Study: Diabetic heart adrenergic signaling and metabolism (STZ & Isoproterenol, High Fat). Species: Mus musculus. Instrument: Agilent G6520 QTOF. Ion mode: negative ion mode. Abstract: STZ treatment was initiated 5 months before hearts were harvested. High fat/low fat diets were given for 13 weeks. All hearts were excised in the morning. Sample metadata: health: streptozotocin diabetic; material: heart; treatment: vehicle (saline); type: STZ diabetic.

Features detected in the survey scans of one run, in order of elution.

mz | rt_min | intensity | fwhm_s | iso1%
459.287 | 26.76 | 1.2e3 | 21 | -
753.349 | 26.76 | 9.8e2 | 14 | -
288.896 | 26.78 | 4.0e3 | 144 | 17
461.257 | 26.78 | 1.9e3 | 49 | -
643.333 | 26.78 | 1.4e3 | 26 | -
663.330 | 26.78 | 1.1e3 | 19 | -
176.885 | 26.78 | 9.2e2 | 12 | -
661.347 | 26.78 | 8.2e2 | 11 | -
699.356 | 26.79 | 1.5e3 | 19 | -
309.087 | 26.79 | 1.3e3 | 19 | -
591.315 | 26.79 | 1.1e3 | 6 | -
697.325 | 26.79 | 1.1e3 | 14 | -
337.884 | 26.79 | 9.8e2 | 16 | -
174.050 | 26.79 | 8.8e2 | 37 | -
501.248 | 26.81 | 8.7e2 | 29 | -
275.206 | 26.81 | 8.1e2 | 15 | -
447.257 | 26.83 | 1.6e3 | 54 | -
242.164 | 26.83 | 1.1e3 | 12 | -
407.262 | 26.84 | 2.3e3 | 48 | 33
247.030 | 26.84 | 9.8e2 | 14 | -
479.282 | 26.84 | 9.1e2 | 10 | -
157.114 | 26.86 | 2.3e3 | 10 | -
473.263 | 26.86 | 1.0e3 | 7 | -
213.066 | 26.88 | 1.4e3 | 12 | -
563.093 | 26.89 | 1.2e3 | 8 | -
390.236 | 26.89 | 1.1e3 | 44 | -
393.014 | 26.89 | 1.1e3 | 12 | -
635.312 | 26.91 | 1.3e3 | 10 | -
679.198 | 26.91 | 1.3e3 | 7 | -
402.995 | 26.91 | 1.2e3 | 11 | -
230.974 | 26.91 | 1.1e3 | 19 | -
428.990 | 26.91 | 1.0e3 | 11 | -
380.890 | 26.91 | 8.1e2 | 41 | -
563.097 | 26.92 | 1.4e3 | 10 | -
330.901 | 26.92 | 1.1e3 | 28 | -
680.201 | 26.92 | 9.6e2 | 6 | -
681.201 | 26.92 | 9.1e2 | 6 | -
487.264 | 26.94 | 2.0e3 | 46 | -
435.268 | 26.94 | 1.0e3 | 8 | -
503.255 | 26.94 | 9.9e2 | 25 | -
